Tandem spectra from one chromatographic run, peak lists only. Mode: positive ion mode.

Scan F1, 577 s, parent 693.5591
M/Z = 120.9637; 171.0156; 185.0856; 189.0900; 308.2952; 309.0189; 314.2525; 318.2475; 353.2576; 367.3224; 412.2757; 422.8322; 464.7814; 548.5319; 549.5476; 636.9003; 690.5454; 691.3762; 691.4535; 691.5861; 691.6593; 693.5626
INTENSITY = 60; 65; 70; 62; 74; 62; 60; 70; 84; 89; 77; 72; 86; 62; 113; 79; 70; 101; 223; 98; 67; 1000

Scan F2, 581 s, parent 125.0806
M/Z = 83.0579; 84.0449; 84.9584; 96.0422; 115.9640; 118.9639
INTENSITY = 1000; 492; 672; 377; 344; 393

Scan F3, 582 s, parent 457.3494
M/Z = 103.0488; 126.0320; 164.9706; 176.0331; 183.8735; 190.9644; 202.9964; 208.9993; 241.1461; 252.9176; 255.1395; 282.2835; 290.1828; 319.1950; 346.2410; 346.9507; 347.7713; 415.9709; 416.2325; 421.2412; 427.7569; 457.3523
INTENSITY = 44; 39; 60; 37; 50; 39; 50; 47; 42; 58; 40; 40; 57; 50; 36; 36; 37; 36; 45; 39; 55; 1000

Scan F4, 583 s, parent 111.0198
M/Z = 77.9987; 78.9969; 87.0019; 88.0000; 88.9987; 96.0076; 97.0087; 99.0095; 100.0118; 100.0345; 106.0134; 107.0116; 109.0159
INTENSITY = 155; 248; 584; 296; 173; 124; 1000; 358; 624; 106; 482; 212; 111

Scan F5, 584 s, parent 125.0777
M/Z = 84.9588; 107.0586; 122.9398
INTENSITY = 500; 432; 1000

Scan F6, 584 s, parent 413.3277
M/Z = 81.0658; 221.0808; 234.1455; 256.9485; 262.9212; 271.1538; 293.1824; 312.2449; 319.1945; 337.1666; 337.1976; 339.2289; 346.8946; 362.2696; 370.8440; 371.2753; 378.3083; 382.9479; 388.8971; 390.7804; 411.2075; 413.3262
INTENSITY = 43; 45; 54; 48; 37; 39; 37; 48; 48; 45; 40; 39; 49; 69; 40; 49; 134; 37; 37; 129; 37; 1000

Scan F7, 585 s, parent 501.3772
M/Z = 117.0704; 123.1187; 152.0466; 285.1798; 286.0691; 296.6916; 311.1870; 344.8782; 380.2633; 385.1740; 410.7947; 441.2161; 442.2404; 448.2495; 462.8429; 467.2066; 470.7392; 480.2672; 498.2842; 498.3282; 499.2881; 501.3800
INTENSITY = 39; 47; 55; 37; 37; 61; 39; 33; 53; 31; 39; 33; 44; 52; 43; 34; 36; 31; 62; 30; 123; 1000

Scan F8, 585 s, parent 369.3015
M/Z = 151.0107; 156.9978; 166.9849; 168.8990; 195.0703; 220.9077; 220.9878; 229.0663; 280.1318; 280.2484; 293.1758; 313.8274; 321.1887; 335.2267; 346.7789; 348.8719; 349.3534; 369.2986
INTENSITY = 77; 64; 59; 46; 64; 54; 59; 64; 106; 41; 82; 28; 46; 64; 67; 44; 59; 1000

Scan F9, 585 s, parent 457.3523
M/Z = 112.0842; 142.0083; 147.9484; 186.8348; 243.9709; 279.1266; 282.2763; 302.7975; 313.2104; 337.2088; 338.2141; 340.1309; 362.7683; 367.1909; 371.9773; 378.3018; 395.1271; 415.2747; 419.7653; 435.3198; 455.3165; 457.3548
INTENSITY = 59; 66; 48; 105; 35; 46; 35; 68; 46; 55; 59; 66; 62; 50; 35; 39; 59; 68; 59; 59; 51; 1000

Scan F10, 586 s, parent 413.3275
M/Z = 131.0025; 141.0598; 146.0714; 156.1723; 165.1590; 166.9857; 173.0779; 196.1387; 198.9655; 295.0990; 297.1423; 307.0601; 311.1463; 320.2044; 321.1934; 336.0667; 363.2142; 371.2520; 389.7675; 393.8874; 410.7666; 413.3250
INTENSITY = 39; 53; 53; 38; 31; 31; 43; 55; 43; 34; 31; 43; 31; 32; 48; 46; 58; 62; 46; 32; 39; 1000

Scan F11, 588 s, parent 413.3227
M/Z = 191.1810; 220.9093; 258.0374; 274.2463; 280.0281; 288.0374; 311.2911; 319.1854; 334.2918; 335.1895; 337.2104; 339.2052; 343.3900; 362.2588; 363.2388; 369.7490; 370.2840; 371.2700; 371.7616; 380.2720; 410.7159; 413.3250
INTENSITY = 39; 46; 44; 71; 44; 37; 39; 41; 44; 69; 73; 55; 46; 75; 43; 46; 46; 101; 53; 57; 41; 1000

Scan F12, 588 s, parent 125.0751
M/Z = 84.0539; 84.9571; 115.9675; 117.9726
INTENSITY = 625; 1000; 800; 550

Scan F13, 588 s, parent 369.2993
M/Z = 90.9754; 185.8898; 231.8075; 240.9734; 243.1276; 244.1408; 251.0890; 256.0577; 278.9767; 283.9932; 307.8525; 312.8086; 315.9902; 337.1689; 349.2557; 350.2601; 367.1693; 367.3858; 369.2988
INTENSITY = 52; 61; 92; 104; 66; 98; 87; 46; 55; 49; 58; 92; 66; 40; 133; 55; 66; 52; 1000

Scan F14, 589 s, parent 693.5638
M/Z = 124.9983; 184.0757; 263.2406; 342.1321; 362.7861; 368.3177; 379.2783; 386.8688; 397.7548; 398.9404; 463.8141; 530.6525; 549.5559; 550.8748; 603.3301; 684.3557; 690.4570; 690.5370; 691.3961; 691.4647; 691.5587; 693.5656
INTENSITY = 28; 173; 27; 30; 27; 37; 28; 33; 27; 30; 37; 28; 31; 29; 30; 31; 27; 47; 33; 60; 31; 1000

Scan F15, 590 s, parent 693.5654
M/Z = 86.0900; 184.0722; 209.0240; 290.9890; 321.1710; 339.2056; 364.9217; 367.1824; 367.3423; 422.1158; 434.8309; 475.9233; 510.4472; 548.5381; 574.8573; 608.0108; 624.3918; 635.0228; 690.1715; 690.5461; 691.5563; 693.5621
INTENSITY = 33; 91; 29; 37; 32; 29; 33; 31; 42; 36; 43; 51; 32; 45; 37; 31; 33; 44; 35; 88; 67; 1000

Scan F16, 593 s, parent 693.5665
M/Z = 124.9986; 168.0775; 184.0763; 216.8938; 232.9681; 243.1130; 280.2613; 314.2784; 334.9800; 353.2682; 367.3219; 413.2621; 461.1840; 465.3282; 475.4914; 637.5119; 654.2363; 690.5435; 691.0737; 691.4292; 691.4607; 693.5646
INTENSITY = 30; 30; 188; 43; 31; 35; 42; 39; 34; 60; 82; 30; 31; 34; 50; 35; 34; 51; 36; 57; 75; 1000

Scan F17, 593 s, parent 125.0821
M/Z = 84.9597; 98.0156; 101.0290; 102.9681; 115.9628; 116.9637; 125.0807
INTENSITY = 362; 205; 205; 283; 417; 181; 1000

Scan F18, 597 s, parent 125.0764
M/Z = 83.0550; 84.9577; 95.0073; 115.9624; 116.9708
INTENSITY = 745; 1000; 628; 353; 432

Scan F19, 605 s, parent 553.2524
M/Z = 95.0100; 135.0999; 184.0706; 203.0023; 248.9373; 252.2773; 266.2881; 280.2664; 282.2764; 288.9152; 298.2748; 312.0858; 368.1975; 405.9247; 419.2035; 504.7520; 507.2156; 513.1973; 537.0170; 537.3224; 551.5028; 553.2571
INTENSITY = 58; 96; 116; 71; 53; 71; 67; 53; 76; 96; 131; 71; 53; 53; 67; 71; 58; 71; 71; 53; 53; 1000

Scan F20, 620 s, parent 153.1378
M/Z = 110.0760; 153.1397
INTENSITY = 147; 1000

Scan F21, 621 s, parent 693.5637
M/Z = 96.0628; 101.0689; 151.1464; 175.1520; 184.0733; 185.0778; 278.9981; 331.9994; 351.9205; 353.2858; 411.0141; 473.2762; 608.8891; 633.2509; 677.4423; 689.5521; 690.5558; 691.4471; 691.4910; 691.5526; 691.7064; 693.5656
INTENSITY = 15; 19; 18; 20; 137; 36; 16; 15; 22; 17; 15; 15; 16; 15; 15; 15; 17; 43; 26; 62; 30; 1000

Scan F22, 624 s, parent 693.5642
M/Z = 136.1192; 184.0742; 210.2318; 234.9101; 255.9075; 291.1875; 305.2298; 313.2648; 334.2339; 551.4891; 552.5364; 624.0643; 637.4849; 641.9732; 656.2008; 676.3200; 690.5463; 690.6065; 691.3466; 691.4465; 691.5703; 693.5650
INTENSITY = 23; 77; 32; 23; 18; 18; 18; 42; 21; 19; 19; 18; 23; 22; 19; 21; 55; 18; 23; 33; 34; 1000

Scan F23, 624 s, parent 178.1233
M/Z = 76.9250; 91.0562; 97.9912; 116.9994; 119.0482; 136.0763; 178.1251
INTENSITY = 98; 153; 49; 83; 282; 68; 1000

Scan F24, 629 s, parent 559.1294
M/Z = 95.0813; 124.1101; 169.0412; 189.1263; 225.0560; 237.0325; 288.0120; 299.0630; 301.0635; 338.2469; 357.0731; 371.0839; 373.1008; 390.7894; 421.2251; 476.2693; 481.5863; 519.7062; 556.5639; 556.9240; 557.5455; 559.1327
INTENSITY = 67; 60; 56; 56; 121; 56; 76; 99; 61; 56; 69; 61; 177; 79; 52; 61; 52; 88; 88; 52; 54; 1000

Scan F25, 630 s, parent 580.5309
M/Z = 81.0692; 102.0553; 149.1046; 160.0719; 168.0010; 206.1977; 241.2526; 262.2510; 263.2665; 321.2113; 340.2944; 355.1537; 409.4200; 434.8489; 440.9669; 441.8275; 517.2474; 518.1525; 555.3041; 555.5150; 578.5194; 580.5286
INTENSITY = 102; 165; 112; 99; 90; 96; 186; 165; 81; 93; 208; 78; 90; 84; 106; 84; 93; 78; 112; 137; 90; 1000

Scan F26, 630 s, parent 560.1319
M/Z = 135.1148; 171.0303; 191.0045; 224.0675; 230.0222; 254.2732; 269.9939; 276.1821; 281.0549; 301.2799; 303.0555; 306.8667; 339.2914; 350.0800; 372.0903; 373.0924; 423.9204; 550.2744; 552.3940; 558.2979; 558.5164; 560.1346
INTENSITY = 78; 78; 81; 70; 104; 75; 87; 93; 113; 75; 116; 81; 90; 84; 81; 78; 75; 72; 78; 87; 72; 1000

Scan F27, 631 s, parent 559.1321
M/Z = 87.0406; 181.1001; 223.0668; 224.0760; 225.0370; 225.2247; 226.0624; 234.0375; 267.0079; 311.2310; 337.0904; 357.0638; 371.0943; 373.0958; 374.0992; 378.3291; 417.7390; 455.7443; 492.7108; 557.0695; 557.5362; 559.1298
INTENSITY = 73; 48; 172; 48; 48; 49; 46; 53; 48; 48; 46; 82; 119; 216; 57; 48; 64; 88; 62; 64; 49; 1000

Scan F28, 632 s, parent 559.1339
M/Z = 225.0616; 247.2140; 302.0614; 340.0435; 356.0789; 357.0714; 358.7647; 372.1083; 373.0930; 374.1003; 374.9170; 391.2760; 428.8706; 435.0243; 437.7532; 447.0928; 497.9967; 502.6975; 515.8666; 522.1479; 556.5347; 559.1322
INTENSITY = 75; 68; 49; 51; 54; 104; 44; 53; 136; 75; 44; 56; 63; 44; 44; 51; 63; 42; 44; 42; 54; 1000

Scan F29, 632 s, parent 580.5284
M/Z = 136.1100; 226.2236; 241.2525; 250.1200; 262.2541; 275.0961; 281.1004; 287.1282; 294.1333; 322.2655; 330.7928; 339.0188; 340.2825; 341.2888; 375.8618; 392.8065; 395.3495; 415.7376; 463.2627; 469.6548; 519.1716; 580.5302
INTENSITY = 67; 72; 96; 75; 159; 84; 70; 87; 82; 101; 87; 72; 180; 144; 75; 70; 84; 82; 87; 70; 72; 1000

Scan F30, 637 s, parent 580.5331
M/Z = 80.0496; 97.0988; 102.0562; 104.0645; 125.1297; 161.1159; 162.1352; 184.0727; 256.0412; 262.2596; 280.2681; 304.2724; 322.2904; 340.3007; 341.2822; 376.8079; 397.3702; 412.3224; 454.0619; 496.9172; 539.3689; 580.5311
INTENSITY = 54; 54; 131; 92; 54; 73; 54; 62; 54; 180; 69; 69; 56; 99; 86; 56; 99; 56; 75; 64; 73; 1000

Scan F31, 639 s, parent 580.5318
M/Z = 83.0814; 90.9756; 102.0512; 123.1177; 138.1267; 202.0868; 244.0439; 262.2563; 264.2411; 280.2696; 299.2688; 322.2754; 331.2579; 340.2814; 341.2805; 396.9182; 400.2893; 475.8035; 507.2288; 553.1677; 563.5155; 580.5302
INTENSITY = 53; 59; 137; 75; 55; 62; 46; 222; 48; 112; 52; 71; 46; 224; 60; 46; 46; 60; 46; 57; 55; 1000

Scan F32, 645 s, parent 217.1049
M/Z = 80.9454; 82.9423; 133.9256; 135.9248; 136.9234; 147.9834; 148.0852; 151.9389; 153.9361; 174.9279; 174.9552; 175.9576; 176.9542; 177.0404; 177.1143; 193.1319; 194.9630; 197.1245; 200.9808; 212.9949; 215.0971; 217.1052
INTENSITY = 97; 42; 29; 84; 31; 25; 25; 125; 28; 26; 110; 28; 161; 27; 28; 31; 75; 27; 27; 43; 34; 1000

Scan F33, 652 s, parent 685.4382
M/Z = 136.9991; 138.0536; 161.0104; 163.1353; 164.0084; 184.0716; 226.0764; 236.9845; 300.2888; 339.2787; 367.2002; 400.2477; 462.7081; 531.8428; 576.4393; 578.6349; 604.4425; 616.4688; 664.4786; 665.4872; 683.4927; 685.4401
INTENSITY = 47; 67; 47; 51; 67; 141; 56; 49; 51; 47; 49; 54; 51; 63; 47; 51; 54; 47; 67; 58; 61; 1000

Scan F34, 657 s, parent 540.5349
M/Z = 107.0904; 113.1279; 148.9350; 184.0726; 199.0039; 203.1310; 235.1283; 248.1688; 282.2781; 284.2929; 290.2728; 300.2981; 339.7320; 353.3228; 362.2990; 402.8095; 497.7119; 504.2542; 505.5099; 516.9938; 538.5393; 540.5351
INTENSITY = 63; 45; 71; 95; 50; 45; 46; 63; 117; 134; 48; 312; 69; 52; 56; 46; 63; 67; 48; 50; 108; 1000

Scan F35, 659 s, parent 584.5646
M/Z = 111.1187; 117.9620; 125.1290; 139.1437; 142.0452; 162.1353; 163.1086; 184.0750; 216.0694; 220.0244; 241.2532; 331.3051; 340.2902; 344.3096; 443.7278; 444.7963; 518.5275; 581.5365; 582.3670; 582.4701; 582.5396; 584.5591
INTENSITY = 45; 61; 51; 45; 47; 72; 59; 93; 51; 45; 110; 47; 140; 49; 59; 86; 49; 224; 124; 47; 61; 1000

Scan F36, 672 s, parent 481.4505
M/Z = 109.0592; 135.1149; 163.0755; 177.9866; 245.2008; 256.0968; 266.9999; 272.8195; 299.2478; 301.8302; 304.3320; 308.1385; 313.2750; 357.8935; 381.3305; 420.2764; 435.3171; 437.1081; 442.0970; 456.7857; 478.2695; 481.4522
INTENSITY = 40; 41; 30; 34; 36; 41; 32; 36; 52; 35; 29; 35; 78; 39; 32; 41; 29; 32; 32; 30; 29; 1000

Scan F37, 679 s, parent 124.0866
M/Z = 123.0909; 124.0384; 124.0866; 124.3506
INTENSITY = 153; 422; 1000; 12

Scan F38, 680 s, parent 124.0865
M/Z = 115.9672; 124.0867
INTENSITY = 24; 1000

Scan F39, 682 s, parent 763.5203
M/Z = 101.0691; 102.0617; 102.0731; 157.1675; 179.1751; 184.0737; 190.1199; 191.0191; 231.1391; 401.2649; 439.1996; 461.1875; 566.5207; 621.5626; 664.4674; 668.8110; 693.5639; 727.4886; 730.5173; 760.2296; 760.5956; 761.6376
INTENSITY = 1000; 23; 22; 25; 25; 305; 37; 33; 22; 23; 25; 23; 38; 33; 24; 26; 47; 27; 23; 25; 27; 25

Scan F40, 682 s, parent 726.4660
M/Z = 184.0728; 363.2970; 551.3337; 585.5225; 663.4451; 685.4373; 686.4361; 687.4402; 688.4559
INTENSITY = 119; 26; 22; 25; 35; 1000; 484; 66; 29

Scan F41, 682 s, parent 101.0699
M/Z = 79.0181; 79.9943; 88.9994; 101.0694
INTENSITY = 109; 96; 102; 1000

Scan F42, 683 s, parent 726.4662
M/Z = 184.0746; 664.4594; 685.4338; 686.4419; 687.4465; 724.4996
INTENSITY = 78; 25; 1000; 439; 109; 24

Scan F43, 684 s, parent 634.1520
M/Z = 144.0624; 207.0362; 223.0668; 225.0376; 251.9814; 283.0437; 288.0011; 301.0623; 331.1928; 336.1556; 355.0750; 357.0692; 358.0704; 373.1016; 374.0963; 448.1269; 582.6818; 631.5202; 631.5983; 631.9252; 632.6268; 634.1561
INTENSITY = 82; 116; 164; 87; 82; 87; 106; 132; 85; 103; 122; 164; 191; 212; 135; 85; 87; 159; 106; 101; 101; 1000

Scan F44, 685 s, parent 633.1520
M/Z = 224.0669; 227.0424; 267.0002; 268.0006; 285.0074; 299.0637; 300.0643; 301.0646; 355.0657; 356.0772; 357.0699; 371.1003; 372.1048; 373.0988; 374.1053; 389.1294; 595.1467; 629.5209; 631.3870; 631.5272; 631.6121; 633.1504
INTENSITY = 129; 88; 140; 63; 101; 126; 63; 64; 83; 63; 191; 144; 78; 289; 90; 59; 66; 61; 58; 72; 76; 1000

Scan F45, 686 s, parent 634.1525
M/Z = 203.0102; 223.0632; 224.0898; 225.0640; 227.0435; 284.0477; 301.0634; 328.2338; 356.0707; 357.0650; 368.9442; 373.1025; 374.0940; 448.1242; 449.1171; 494.5263; 630.5205; 631.4331; 631.5270; 631.5787; 632.5118; 634.1540
INTENSITY = 70; 81; 65; 85; 94; 87; 124; 68; 102; 251; 70; 96; 74; 83; 70; 78; 74; 135; 129; 111; 176; 1000

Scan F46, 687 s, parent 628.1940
M/Z = 204.1019; 223.0643; 224.0679; 225.0456; 232.1355; 267.0031; 281.0508; 285.0128; 297.0854; 299.0616; 355.0725; 356.0736; 357.0712; 359.0346; 371.1018; 372.1034; 373.0983; 430.0883; 445.1204; 610.4263; 611.4468; 626.4565
INTENSITY = 168; 624; 166; 261; 226; 181; 211; 417; 224; 603; 554; 261; 160; 136; 1000; 308; 291; 170; 470; 407; 177; 314

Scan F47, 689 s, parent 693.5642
M/Z = 116.0881; 118.0859; 137.1037; 155.0102; 184.0728; 282.3203; 298.1519; 300.3085; 337.2556; 439.2111; 440.2111; 502.7807; 550.5387; 551.5049; 567.8499; 607.3961; 626.9740; 661.5710; 675.8066; 690.4774; 691.5087; 693.5666
INTENSITY = 18; 18; 21; 20; 111; 18; 22; 24; 28; 22; 18; 22; 18; 24; 18; 23; 18; 22; 26; 27; 18; 1000

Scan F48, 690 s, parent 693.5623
M/Z = 124.0841; 145.0824; 149.0989; 163.9638; 164.0931; 184.0762; 297.9798; 299.2596; 327.3064; 341.2680; 353.2640; 383.3798; 416.1691; 551.4934; 552.5090; 567.4327; 690.4286; 690.5050; 690.5768; 691.4634; 691.5516; 693.5634
INTENSITY = 25; 32; 27; 24; 26; 110; 23; 42; 28; 26; 51; 38; 34; 73; 70; 45; 27; 43; 29; 74; 26; 1000

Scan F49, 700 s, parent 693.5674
M/Z = 147.9758; 151.1460; 258.2114; 262.1985; 296.3138; 311.2563; 312.1216; 316.2167; 546.6313; 549.5148; 551.3307; 551.5035; 552.1388; 552.5013; 607.3889; 651.5281; 663.4396; 679.6326; 690.5433; 691.4877; 691.9528; 693.5661
INTENSITY = 74; 56; 76; 54; 62; 64; 60; 56; 64; 56; 95; 342; 78; 97; 95; 72; 101; 56; 95; 99; 89; 1000

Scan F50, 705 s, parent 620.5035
M/Z = 124.0065; 136.0827; 202.1146; 218.1595; 277.1809; 294.1154; 334.2527; 362.1844; 367.1266; 541.1409; 576.4385; 592.4653; 600.4957; 604.4731; 605.4769; 606.4935; 610.4178; 617.5119; 617.5942; 618.4858; 618.5701; 620.5047
INTENSITY = 34; 40; 49; 36; 40; 76; 55; 44; 51; 44; 113; 43; 43; 1000; 349; 91; 47; 87; 53; 101; 38; 904

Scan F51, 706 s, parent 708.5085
M/Z = 124.9971; 137.1084; 184.0743; 185.0777; 313.2760; 439.2021; 440.3037; 495.2626; 496.2605; 551.3278; 552.3370; 566.5638; 571.0748; 607.3908; 608.3930; 663.4435; 664.4676; 705.4785; 705.5933; 706.4874; 706.5447; 708.5119
INTENSITY = 57; 54; 1000; 111; 95; 202; 57; 166; 63; 199; 92; 56; 53; 174; 106; 170; 204; 107; 202; 110; 455; 440

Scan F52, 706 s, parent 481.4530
M/Z = 91.0509; 184.0789; 209.0829; 223.0681; 237.1037; 239.1137; 253.0331; 253.1880; 286.0745; 325.9985; 353.9859; 423.3847; 429.7584; 435.8219; 443.2130; 451.7466; 457.8343; 460.7599; 461.2572; 478.2603; 479.4406; 481.4518
INTENSITY = 30; 23; 22; 26; 23; 22; 26; 21; 22; 25; 30; 24; 26; 22; 25; 34; 36; 22; 27; 22; 52; 1000

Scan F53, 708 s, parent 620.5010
M/Z = 127.1203; 174.0932; 188.1046; 189.1192; 202.1216; 221.9838; 225.2346; 233.2399; 252.2691; 308.1286; 310.1392; 394.7537; 576.4434; 577.4466; 592.4582; 604.4728; 605.4783; 606.4818; 610.4279; 618.4302; 618.4686; 620.5048
INTENSITY = 33; 77; 139; 37; 148; 33; 39; 34; 39; 39; 33; 34; 77; 45; 36; 770; 475; 107; 39; 54; 82; 1000

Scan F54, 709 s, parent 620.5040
M/Z = 160.0733; 188.1075; 202.1224; 216.1408; 217.1530; 295.1559; 307.7948; 308.1338; 322.1504; 325.3125; 336.1599; 560.4432; 576.4398; 577.4633; 604.4719; 605.4739; 606.4837; 617.4134; 617.4736; 617.5993; 618.4866; 620.5041
INTENSITY = 52; 44; 77; 44; 58; 39; 38; 45; 53; 43; 38; 44; 46; 63; 1000; 339; 175; 49; 47; 58; 72; 944

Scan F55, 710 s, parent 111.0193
M/Z = 79.9984; 88.0032; 92.0014; 92.9960; 97.0083; 98.0066; 98.9596; 100.0143; 101.0060; 106.0148; 109.0174; 111.0195
INTENSITY = 98; 806; 78; 84; 1000; 104; 92; 165; 72; 87; 246; 84

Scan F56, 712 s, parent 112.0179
M/Z = 78.9979; 79.9936; 88.0035; 89.0024; 89.9992; 93.0001; 97.0075; 97.1314; 98.0043; 98.9962; 100.0130; 101.0172; 106.0139; 109.0178
INTENSITY = 222; 301; 1000; 281; 209; 177; 523; 91; 634; 177; 366; 216; 516; 654

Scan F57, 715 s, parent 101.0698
M/Z = 89.0017; 97.9931; 99.0081; 101.0692
INTENSITY = 178; 79; 50; 1000

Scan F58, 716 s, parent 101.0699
M/Z = 90.0049; 101.0701
INTENSITY = 130; 1000

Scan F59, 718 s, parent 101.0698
M/Z = 84.4960; 101.0693
INTENSITY = 62; 1000

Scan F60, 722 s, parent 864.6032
M/Z = 114.8620; 184.0737; 205.1293; 243.0268; 286.0700; 292.3039; 293.3071; 310.3174; 313.2753; 337.2798; 390.2790; 516.3074; 534.3279; 535.3160; 591.5433; 603.5361; 651.3752; 681.0906; 846.5908; 850.8196; 861.5117; 864.5934
INTENSITY = 125; 197; 88; 88; 380; 692; 220; 129; 183; 92; 76; 119; 805; 133; 66; 66; 66; 74; 72; 72; 68; 1000

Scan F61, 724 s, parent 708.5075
M/Z = 101.0719; 184.0750; 306.2809; 313.2720; 383.1396; 439.2074; 440.2147; 495.2672; 551.3321; 552.3427; 607.3909; 608.4050; 663.4586; 664.4506; 683.2590; 687.4719; 705.4846; 705.6256; 706.4863; 706.5836; 706.8242; 708.5139
INTENSITY = 167; 542; 140; 147; 149; 197; 310; 500; 349; 119; 583; 165; 417; 264; 89; 108; 101; 115; 420; 101; 145; 1000

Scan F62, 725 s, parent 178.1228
M/Z = 80.0443; 91.0530; 101.0941; 119.0498; 160.0829; 178.1253
INTENSITY = 68; 85; 63; 128; 88; 1000

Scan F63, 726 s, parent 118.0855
M/Z = 94.9409; 118.0874
INTENSITY = 61; 1000

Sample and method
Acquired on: maXis
Study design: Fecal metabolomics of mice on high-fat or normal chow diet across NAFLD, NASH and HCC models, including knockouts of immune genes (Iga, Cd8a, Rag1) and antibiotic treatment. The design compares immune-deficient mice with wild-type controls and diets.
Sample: method: reverse phase C18, ESI positive, maXis Impact HD; run type: blank
Dataset: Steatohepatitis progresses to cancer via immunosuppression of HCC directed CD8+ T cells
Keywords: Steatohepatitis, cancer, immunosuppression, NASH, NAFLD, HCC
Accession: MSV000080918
